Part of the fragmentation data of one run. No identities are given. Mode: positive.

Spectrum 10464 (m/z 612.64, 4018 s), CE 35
594.24[100.00]
577.00[66.31]
534.28[54.49]
417.29[37.06]
550.35[35.06]
419.24[29.08]
414.99[27.93]
498.11[27.17]
411.19[26.54]
558.32[26.37]
553.73[26.34]
451.57[21.61]
489.99[18.01]
552.80[17.91]
595.16[17.50]
341.98[15.62]
584.02[14.75]
426.44[14.54]

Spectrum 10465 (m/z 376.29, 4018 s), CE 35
358.09[100.00]
341.21[74.71]
312.78[49.10]
327.25[47.97]
359.18[31.05]
334.68[24.50]
340.25[21.96]
370.63[18.66]
209.20[17.27]
291.46[16.31]
330.30[15.21]
210.89[13.46]
252.94[12.59]
230.52[11.89]
277.36[10.63]
135.09[9.39]
264.01[9.11]
197.11[9.01]

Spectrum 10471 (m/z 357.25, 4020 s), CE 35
339.24[100.00]
321.18[12.30]
245.29[4.89]
348.39[2.85]
315.89[2.46]
263.25[2.24]
283.01[2.00]

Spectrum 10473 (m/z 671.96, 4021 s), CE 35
653.39[100.00]
617.85[28.69]
654.33[27.98]
610.27[26.34]
626.27[20.24]
509.31[19.98]
491.52[19.91]
353.33[17.31]
249.04[17.27]
404.99[17.04]
609.08[16.89]
255.08[15.55]
630.24[14.66]
590.34[12.72]
367.30[12.61]
573.01[12.44]
281.27[10.83]
436.37[10.68]

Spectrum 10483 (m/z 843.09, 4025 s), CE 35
679.76[100.00]
800.32[66.21]
543.25[61.47]
825.73[61.08]
510.14[60.60]
788.57[56.69]
631.29[46.31]
416.42[42.50]
806.92[42.02]
824.90[40.70]
797.11[37.70]
619.94[34.57]
500.73[33.11]
553.58[30.62]
842.80[28.15]
649.37[21.07]

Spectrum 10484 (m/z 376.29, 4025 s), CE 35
359.13[100.00]
341.16[64.26]
358.19[58.79]
263.19[26.71]
313.08[23.74]
340.39[22.90]
326.92[21.92]
366.85[21.20]
334.63[15.89]
353.68[15.10]
333.04[14.89]
276.18[12.95]
271.99[10.98]
240.56[9.87]
199.20[9.27]
120.95[8.29]
156.04[7.72]
345.08[7.56]

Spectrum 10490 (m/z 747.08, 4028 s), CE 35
367.22[100.00]
714.69[73.58]
703.35[58.74]
631.40[42.02]
703.97[37.33]
596.26[34.13]
357.02[32.81]
728.84[30.66]
711.51[29.64]
473.30[25.34]
313.27[20.58]
453.19[19.96]
540.86[19.03]
710.81[16.03]
605.39[15.10]
402.30[14.93]
582.05[12.76]
430.68[11.87]

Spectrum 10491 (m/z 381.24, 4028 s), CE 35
363.21[100.00]
321.15[11.56]
364.37[10.57]
308.43[6.80]
293.28[5.57]
335.15[5.21]
295.23[5.08]
255.06[4.93]
323.11[4.22]
317.01[3.70]
307.27[3.24]
275.16[3.06]
178.80[2.96]
353.48[2.93]
299.43[2.88]
239.01[2.86]
197.18[2.84]
189.04[2.71]

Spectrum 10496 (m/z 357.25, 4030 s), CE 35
341.15[100.00]
323.06[12.52]
251.29[7.54]
265.17[4.51]
317.92[3.70]
310.13[3.32]
313.11[3.25]
247.28[3.11]
149.05[2.57]
229.02[2.15]

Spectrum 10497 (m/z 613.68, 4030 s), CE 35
595.30[100.00]
504.51[86.96]
325.30[48.29]
567.15[37.62]
596.32[36.52]
484.37[28.32]
591.99[26.93]
306.51[25.68]
568.16[25.59]
509.53[25.12]
611.69[22.53]
452.26[21.56]
455.08[19.97]
397.20[19.79]
607.21[14.53]
251.05[13.99]
429.30[13.98]
554.64[13.56]

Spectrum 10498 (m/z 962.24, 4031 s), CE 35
943.34[100.00]
679.24[89.40]
875.53[73.78]
881.79[68.60]
497.46[64.16]
803.35[56.01]
927.46[50.88]
652.71[40.21]
925.47[39.92]
423.05[33.42]
543.48[29.10]
799.76[24.85]
558.82[24.61]
910.90[20.96]
929.49[17.87]

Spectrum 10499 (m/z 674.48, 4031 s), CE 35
612.37[100.00]
656.12[76.71]
358.47[52.39]
656.85[43.90]
638.47[26.44]
625.07[26.00]
573.56[25.49]
616.02[24.17]
230.26[24.10]
453.16[20.18]
558.30[18.62]
492.65[16.92]
555.87[16.80]
560.45[13.35]
483.17[12.16]
647.52[10.95]
359.27[10.77]
467.99[9.13]

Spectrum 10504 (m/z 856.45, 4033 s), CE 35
838.12[100.00]
557.12[76.17]
819.36[66.94]
715.23[61.47]
603.33[60.35]
812.17[57.81]
640.19[52.93]
753.12[43.43]
847.95[36.91]
662.21[33.79]
353.25[28.74]
821.65[28.74]
789.72[28.64]
820.32[20.57]
604.70[14.71]

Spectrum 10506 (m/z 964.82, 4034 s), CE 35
580.93[100.00]
648.57[46.95]
775.53[46.22]

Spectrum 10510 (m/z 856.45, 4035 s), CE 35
497.22[100.00]
797.72[78.32]
800.65[69.29]
826.17[62.21]
856.26[51.37]
449.58[37.60]
838.49[37.60]
853.85[35.23]
619.42[33.86]
694.57[28.86]
842.45[28.81]
261.16[22.64]
688.34[21.36]
676.50[20.12]
459.28[18.86]
819.97[18.79]
776.15[17.60]

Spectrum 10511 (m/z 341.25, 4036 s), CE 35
325.19[100.00]
307.15[5.34]
240.24[2.04]

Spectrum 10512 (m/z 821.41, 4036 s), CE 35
443.40[100.00]
335.24[41.41]
461.20[37.50]
479.09[36.60]
497.29[34.38]
419.43[20.94]
387.24[19.18]
369.32[18.20]
351.24[12.70]
260.97[10.02]
433.37[9.34]
315.32[9.18]
705.67[8.44]
505.11[8.14]
435.30[8.14]
259.48[7.86]
409.65[7.56]
766.87[7.38]

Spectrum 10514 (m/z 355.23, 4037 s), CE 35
337.30[100.00]
314.00[21.19]
336.70[10.05]
319.17[7.49]
331.77[5.73]
261.28[3.59]
313.35[3.03]
327.28[2.30]
210.97[2.19]
281.08[2.13]
266.98[2.11]
295.05[2.02]

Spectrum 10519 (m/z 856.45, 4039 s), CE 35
497.29[100.00]
821.17[49.56]
353.31[32.10]
675.24[27.95]
820.40[25.85]
741.60[21.80]
854.89[19.35]
325.06[19.25]
339.49[18.98]
437.55[18.70]
271.77[18.01]
694.81[15.66]
838.03[12.30]
335.28[10.46]
243.41[8.75]
415.00[6.89]
352.68[6.27]
597.50[5.73]

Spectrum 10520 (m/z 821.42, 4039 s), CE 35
479.39[100.00]
461.20[93.16]
369.28[86.23]
443.27[83.64]
497.22[53.91]
335.35[42.21]
351.23[39.72]
377.31[35.33]
339.32[31.35]
419.29[28.10]
387.40[21.45]
317.00[19.20]
353.25[17.02]
333.39[13.81]
247.17[13.43]
389.36[12.27]
405.29[11.62]
611.61[11.30]

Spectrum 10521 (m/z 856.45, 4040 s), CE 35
498.36[100.00]
497.37[66.94]
704.38[43.21]
420.25[38.62]
822.40[31.91]
611.04[31.64]
352.88[25.85]
425.52[20.59]
332.74[16.69]
499.15[16.66]
659.69[16.46]
329.06[12.71]
353.54[11.73]
354.35[10.35]
839.23[10.35]
785.54[9.56]
721.99[7.99]
743.68[7.99]

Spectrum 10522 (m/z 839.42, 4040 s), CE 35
615.49[100.00]
829.64[99.02]
763.24[47.19]
821.52[47.05]
532.45[39.99]
590.46[36.38]
637.31[28.81]
761.61[26.90]
676.94[21.88]

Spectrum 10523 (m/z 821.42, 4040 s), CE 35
479.95[100.00]
444.33[90.62]
497.39[87.01]
351.49[78.03]
335.43[74.32]
461.34[73.78]
369.65[59.86]
804.19[46.58]
336.44[43.24]
462.38[32.93]
642.22[30.59]
341.66[25.49]
304.55[24.54]
320.35[22.55]
420.45[22.50]
607.21[21.42]
357.00[21.28]
426.43[21.15]

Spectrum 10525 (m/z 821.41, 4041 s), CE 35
443.35[100.00]
479.31[90.04]
461.21[68.51]
497.30[62.94]
335.24[53.08]
377.36[52.25]
351.30[44.51]
369.36[32.45]
641.19[28.10]
333.28[27.42]
389.21[23.66]
303.28[21.12]
375.34[19.96]
387.40[18.43]
431.41[17.63]
353.24[15.56]
341.30[12.73]
327.15[11.11]

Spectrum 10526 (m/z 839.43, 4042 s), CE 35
710.14[100.00]
821.82[66.46]
811.81[49.54]
802.08[43.55]
435.25[38.72]
710.96[36.28]
365.47[25.59]
267.06[22.68]
406.90[16.24]
781.47[11.93]

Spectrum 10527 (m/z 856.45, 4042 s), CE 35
660.06[100.00]
829.32[75.73]
839.89[74.46]
543.02[72.36]
511.35[58.59]
367.38[49.95]
822.56[47.05]
821.26[44.04]
727.16[41.36]
487.67[29.86]
354.44[28.25]
467.12[25.10]
658.95[24.29]
623.08[22.18]
573.09[21.18]
617.22[21.00]
797.22[20.37]
336.22[17.87]

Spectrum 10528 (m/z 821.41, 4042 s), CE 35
480.34[100.00]
479.31[79.83]
444.28[71.78]
387.93[68.51]
462.35[63.04]
461.23[52.78]
498.24[46.75]
497.21[45.48]
378.27[41.97]
431.22[40.48]
370.43[33.15]
336.34[33.08]
337.35[31.03]
369.28[30.98]
419.42[29.25]
261.32[29.08]
237.11[25.32]
351.08[24.18]

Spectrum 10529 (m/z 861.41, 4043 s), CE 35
699.37[100.00]
527.25[54.79]
509.24[29.74]
583.29[28.00]
700.45[27.34]
537.38[22.12]
347.16[14.71]
365.09[11.54]
407.10[9.90]
467.13[7.90]
528.23[7.15]
510.19[6.31]
437.14[3.63]
420.98[3.44]
538.33[3.38]
584.28[3.22]
451.22[2.31]

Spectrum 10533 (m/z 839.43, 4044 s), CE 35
743.44[100.00]
780.05[91.85]
763.87[89.36]
829.87[71.04]
469.42[68.75]
565.44[61.47]
541.09[60.64]
795.30[59.08]
821.82[51.46]
345.28[44.29]
485.56[39.72]
339.10[37.11]
811.21[36.94]

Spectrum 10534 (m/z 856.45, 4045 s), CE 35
695.32[100.00]
801.61[92.77]
480.18[90.72]
487.02[84.67]
497.18[73.88]
621.33[68.41]
659.16[58.45]
837.02[54.69]
825.36[52.49]
660.26[42.36]
847.48[40.77]
335.36[39.38]
821.43[39.28]
567.13[36.91]
820.74[27.25]
669.69[23.84]
485.25[22.77]
516.28[18.20]

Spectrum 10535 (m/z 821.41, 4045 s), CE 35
461.42[100.00]
479.18[89.50]
480.38[80.08]
462.38[71.88]
443.33[61.62]
377.43[50.93]
498.29[46.07]
497.08[43.85]
444.21[36.38]
370.19[34.30]
336.31[31.91]
642.38[31.81]
730.24[27.42]
334.79[25.93]
369.26[23.95]
426.26[22.97]
387.43[22.92]
804.59[19.03]

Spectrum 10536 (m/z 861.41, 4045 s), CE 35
699.39[100.00]
527.18[43.48]
700.42[27.61]
509.18[27.20]
583.23[22.74]
537.24[18.96]
365.07[8.97]
467.14[8.91]
407.14[8.57]
528.29[8.33]
347.17[5.33]
437.28[5.22]
510.15[4.16]
538.33[2.77]
408.11[2.60]
451.26[2.24]
584.07[2.20]
491.24[2.03]

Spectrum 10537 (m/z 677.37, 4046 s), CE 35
659.56[100.00]
648.19[44.97]
413.08[35.84]
611.85[33.59]
620.12[27.61]
479.38[24.83]
307.09[23.56]
631.45[23.02]
575.16[22.28]
559.35[20.51]
667.83[20.00]
387.51[18.54]
497.24[17.32]
411.05[16.71]
489.32[12.67]
229.50[12.08]
368.89[11.99]
473.12[11.99]

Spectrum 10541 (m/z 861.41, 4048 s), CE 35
699.41[100.00]
527.14[45.46]
509.18[28.88]
583.28[25.02]
537.32[20.65]
700.39[19.59]
365.18[11.40]
467.20[8.49]
407.20[7.44]
437.15[6.92]
528.17[6.84]
347.17[6.65]
538.40[5.24]
421.19[3.81]
584.23[2.62]
305.14[2.48]
510.10[2.45]

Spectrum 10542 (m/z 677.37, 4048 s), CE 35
659.38[100.00]
419.05[28.93]
439.84[28.42]
464.71[26.61]
603.23[25.02]
590.98[23.74]
292.84[23.32]
367.37[21.36]
373.41[18.54]
619.20[16.46]
260.77[14.45]
523.26[13.54]
630.89[12.89]
413.42[11.91]
598.62[11.69]
660.81[11.41]
473.15[10.11]
329.41[9.77]

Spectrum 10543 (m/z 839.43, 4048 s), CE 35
678.11[100.00]
823.36[97.22]
742.53[88.13]
792.09[67.38]
634.74[61.13]
596.43[55.86]
777.91[54.05]
382.92[49.61]
487.17[45.56]
703.32[32.93]
604.63[21.84]
804.18[15.45]

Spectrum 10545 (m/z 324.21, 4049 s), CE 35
268.10[100.00]
212.03[3.14]

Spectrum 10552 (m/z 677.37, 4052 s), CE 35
659.23[100.00]
481.09[56.01]
667.77[46.95]
653.74[45.41]
561.95[44.78]
640.96[34.64]
633.27[33.25]
623.49[32.91]
627.81[31.03]
545.46[30.08]
517.15[29.37]
266.94[27.56]
658.29[24.61]
455.43[23.07]
630.33[21.90]
419.45[19.13]
443.05[17.54]
507.78[17.54]

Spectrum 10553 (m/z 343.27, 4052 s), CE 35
325.29[100.00]
307.25[3.89]

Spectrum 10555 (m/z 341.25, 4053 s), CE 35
323.24[100.00]
247.24[5.66]
120.98[4.17]
109.04[2.41]
205.14[2.38]
305.21[2.27]
149.10[2.27]
146.99[2.26]
135.09[2.12]
161.04[2.10]

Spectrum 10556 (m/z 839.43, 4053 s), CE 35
766.54[100.00]
377.47[73.44]
824.97[67.14]
664.73[58.74]
794.39[58.74]
760.87[47.02]
659.46[42.48]
434.13[36.62]
777.55[35.60]
805.02[35.21]
724.96[34.03]
822.71[32.74]
335.04[30.74]
686.16[29.86]
711.38[28.17]
678.77[26.34]
700.09[19.36]
821.74[14.98]

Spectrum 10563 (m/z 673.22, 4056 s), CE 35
655.50[100.00]
654.37[94.34]
629.19[89.84]
425.36[52.25]
641.38[45.24]
645.22[45.12]
553.70[43.02]
605.20[41.94]
527.87[37.82]
452.34[37.70]
639.92[34.64]
403.28[33.52]
651.14[33.52]
635.13[33.18]
499.33[31.37]
564.99[30.62]
345.33[30.44]
457.43[30.20]

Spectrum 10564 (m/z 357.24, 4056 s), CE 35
339.19[100.00]
321.16[10.00]
245.18[3.88]
315.71[3.52]
263.12[2.02]

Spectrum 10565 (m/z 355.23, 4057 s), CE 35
337.23[100.00]
313.79[24.07]
331.61[5.26]
319.27[4.88]
267.11[4.16]
243.21[2.95]
327.11[2.26]
309.37[2.25]

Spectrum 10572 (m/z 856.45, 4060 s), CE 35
838.22[100.00]
497.17[53.56]
353.48[47.61]
420.24[42.87]
707.43[41.94]
313.13[37.13]
708.64[29.83]
592.22[29.71]
833.76[29.25]
659.25[28.56]
709.44[26.32]
676.28[22.91]
820.22[17.15]
780.82[16.35]
354.88[13.73]
335.26[12.89]
726.90[12.07]
821.17[12.01]

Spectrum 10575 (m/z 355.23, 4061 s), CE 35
337.24[100.00]
313.82[21.92]
319.27[4.80]
309.31[3.48]
266.97[3.35]
331.28[3.34]
331.99[2.48]

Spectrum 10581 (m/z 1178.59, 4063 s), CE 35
1016.37[100.00]
854.39[78.03]
707.40[39.92]
725.33[14.37]
836.32[11.27]
887.21[6.89]
869.45[6.83]
1049.04[5.89]
998.39[4.97]
1160.36[4.82]
689.34[4.79]
818.32[3.76]
766.71[3.12]
1031.24[2.57]
773.36[2.29]
1049.67[2.26]
896.46[2.21]

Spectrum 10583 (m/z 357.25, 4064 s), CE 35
339.20[100.00]
321.18[14.27]
297.26[2.06]

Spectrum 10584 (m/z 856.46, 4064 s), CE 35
838.08[100.00]
784.77[55.81]
828.14[55.08]
780.69[51.17]
624.29[46.61]
809.65[46.36]
839.99[45.56]
819.81[42.11]
391.28[33.25]
756.95[32.93]
837.11[31.74]
352.99[29.47]
781.60[28.69]
307.25[28.66]
507.61[25.24]
792.16[22.96]
811.42[18.51]
604.49[18.33]

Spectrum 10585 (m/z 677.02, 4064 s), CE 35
659.07[100.00]
634.10[77.10]
515.73[73.97]
613.63[59.72]
493.95[54.39]
407.42[53.17]
273.20[45.36]
658.32[42.90]
596.44[37.74]
618.34[36.91]
660.80[36.87]
461.70[35.60]
440.88[35.18]
469.11[30.57]
229.17[30.35]
235.49[22.97]
325.24[20.43]
293.26[20.42]

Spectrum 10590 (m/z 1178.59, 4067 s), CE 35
1016.34[100.00]
854.36[69.87]
707.35[25.49]
1160.42[6.73]
869.19[5.55]
998.34[4.23]
887.42[4.09]
725.37[4.09]
1103.39[3.66]
836.50[3.49]
946.25[3.17]
1049.21[2.89]
980.60[2.21]
689.38[2.11]

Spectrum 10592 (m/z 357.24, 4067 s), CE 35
339.18[100.00]
321.27[10.32]
315.62[2.33]
283.19[2.09]

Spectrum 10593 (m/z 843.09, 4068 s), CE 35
824.44[100.00]
383.36[64.99]
843.22[48.02]
779.40[34.67]
481.03[32.74]
582.13[32.06]
584.25[29.39]
729.46[29.30]
825.47[24.51]
754.41[22.83]
410.53[20.36]
765.29[17.76]
533.19[14.73]
745.69[12.48]
755.59[10.24]

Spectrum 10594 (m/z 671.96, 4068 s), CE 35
654.56[100.00]
653.42[80.66]
295.24[75.44]
546.10[71.14]
572.43[68.80]
644.55[57.23]
609.13[47.22]
364.87[46.88]
642.75[44.82]
429.40[43.26]
499.51[41.36]
582.29[36.35]
369.41[31.62]
595.30[30.10]
344.97[30.00]
625.50[28.88]
636.13[21.48]
453.22[21.47]

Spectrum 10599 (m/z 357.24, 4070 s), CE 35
341.16[100.00]
323.08[9.64]
251.04[7.65]
271.03[3.38]
306.74[3.09]
315.54[2.92]
313.27[2.52]
341.83[2.29]
262.82[2.01]

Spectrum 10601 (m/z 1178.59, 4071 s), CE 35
1016.25[100.00]
854.36[89.79]
707.43[23.68]
869.21[9.66]
836.44[8.44]
887.45[8.13]
1049.52[6.93]
932.40[3.74]
853.68[3.46]
816.86[3.44]
640.28[3.22]
1160.54[2.73]
689.53[2.11]

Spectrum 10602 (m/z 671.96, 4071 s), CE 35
653.16[100.00]
517.23[65.58]
491.08[63.48]
641.42[59.77]
615.45[36.21]
507.49[33.86]
563.46[32.10]
379.35[30.96]
271.65[28.00]
590.33[28.00]
483.49[27.64]
603.72[25.68]
273.00[20.04]
628.28[18.43]
612.58[17.20]
525.54[16.78]
635.49[15.22]
297.08[15.16]

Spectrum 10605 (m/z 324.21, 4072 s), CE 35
268.11[100.00]
212.00[3.40]

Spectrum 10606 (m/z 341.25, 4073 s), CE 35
325.20[100.00]
307.28[4.04]

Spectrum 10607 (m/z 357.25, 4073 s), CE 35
341.25[100.00]
323.36[11.58]
265.23[5.27]
251.17[4.82]
313.05[3.38]
342.22[2.83]
261.09[2.41]
179.00[2.12]
271.08[2.06]

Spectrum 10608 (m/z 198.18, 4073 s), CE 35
82.83[100.00]
96.95[91.60]
80.90[68.36]
94.98[61.82]
120.96[56.64]
68.94[50.49]
99.97[50.29]
106.99[47.36]
93.00[42.60]
114.02[41.16]
110.92[36.79]
128.05[35.57]
180.05[26.90]
78.90[26.49]
66.92[25.44]
85.97[24.94]
109.04[20.43]
156.08[18.77]

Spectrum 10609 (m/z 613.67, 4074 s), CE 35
595.14[100.00]
577.24[39.92]
476.26[18.55]
221.02[16.32]
292.75[13.55]
223.27[12.84]
535.89[12.41]
192.05[12.03]
595.75[11.81]
407.42[11.12]
567.00[10.79]
441.36[10.33]
369.25[9.04]
526.55[9.03]
365.31[8.58]
424.93[8.35]
583.12[7.54]
533.50[7.31]

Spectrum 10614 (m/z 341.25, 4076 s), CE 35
325.21[100.00]
307.24[4.14]

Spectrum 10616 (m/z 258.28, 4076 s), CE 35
240.23[100.00]

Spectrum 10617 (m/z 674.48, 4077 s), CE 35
591.53[100.00]
631.68[42.33]
628.48[41.65]
587.84[34.30]
329.16[33.45]
630.53[33.23]
220.07[24.23]
528.64[23.79]
642.28[20.58]
580.33[20.12]
613.01[19.90]
426.51[17.50]
331.26[16.38]
609.89[16.30]
639.00[15.34]
637.88[15.06]
575.55[14.75]
538.25[13.57]

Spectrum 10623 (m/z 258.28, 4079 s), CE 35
240.21[100.00]

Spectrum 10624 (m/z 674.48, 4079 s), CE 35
656.35[100.00]
599.97[54.69]
615.13[46.53]
665.37[38.06]
639.15[37.04]
521.37[36.35]
321.69[30.74]
581.28[28.91]
293.33[27.27]
543.90[26.32]
333.07[23.30]
619.90[23.14]
460.26[23.03]
514.45[20.54]
379.08[19.97]
457.26[19.64]
347.20[19.10]
282.63[18.80]

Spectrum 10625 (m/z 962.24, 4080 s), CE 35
929.64[100.00]
887.44[50.20]
861.13[39.28]
860.39[38.33]
943.07[35.11]
523.27[34.52]
587.38[34.40]
874.83[28.05]
892.64[27.88]
763.76[26.03]
897.67[21.26]
926.07[19.41]
824.42[19.38]
622.98[19.30]
737.65[12.52]
899.60[11.59]
781.52[11.55]

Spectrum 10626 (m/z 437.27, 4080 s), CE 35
419.29[100.00]
418.60[26.22]
339.29[26.17]
377.51[16.16]
239.18[15.98]
346.76[13.13]
340.79[12.22]
373.13[11.80]
304.27[11.74]
391.29[9.53]
265.06[8.08]
337.40[7.83]
379.34[6.82]
401.10[6.67]
153.27[6.60]
396.19[5.84]
221.01[5.75]
170.93[5.29]

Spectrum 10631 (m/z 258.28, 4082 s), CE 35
240.20[100.00]

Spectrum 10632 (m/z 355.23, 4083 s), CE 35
337.18[100.00]
313.92[32.10]
319.11[4.86]
261.26[3.06]
267.05[2.89]
281.26[2.69]
243.28[2.60]
331.79[2.43]
263.15[2.21]

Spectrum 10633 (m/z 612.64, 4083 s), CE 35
594.39[100.00]
566.30[88.77]
576.39[86.62]
271.11[47.05]
562.95[43.63]
345.32[41.92]
497.82[35.84]
597.23[33.79]
577.66[32.37]
275.24[31.18]
462.09[28.66]
524.50[27.73]
559.11[27.37]
455.79[26.54]
427.27[22.81]
294.26[21.94]
495.57[20.80]
567.45[20.75]

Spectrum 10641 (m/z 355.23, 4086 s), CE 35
337.21[100.00]
314.02[18.58]
319.24[7.34]
313.41[5.50]
243.22[3.56]
261.19[3.19]
267.17[3.06]

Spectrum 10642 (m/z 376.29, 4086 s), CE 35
341.23[100.00]
359.21[94.97]
358.22[78.12]
326.96[34.35]
312.89[22.61]
122.90[19.01]
221.13[14.39]
331.06[13.29]
277.25[12.81]
255.91[11.78]
251.13[10.53]
334.81[10.20]
288.16[9.91]
312.02[9.73]
323.09[9.17]
291.71[7.79]
352.53[7.35]
300.22[7.13]

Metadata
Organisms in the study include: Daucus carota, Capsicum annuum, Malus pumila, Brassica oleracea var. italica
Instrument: LTQ-FT (Thermo Fisher Scientific)
Sample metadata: isolate: KDRI2022_SE62_KP014; tissue: fruit; organism: Cucurbita maxima
Project: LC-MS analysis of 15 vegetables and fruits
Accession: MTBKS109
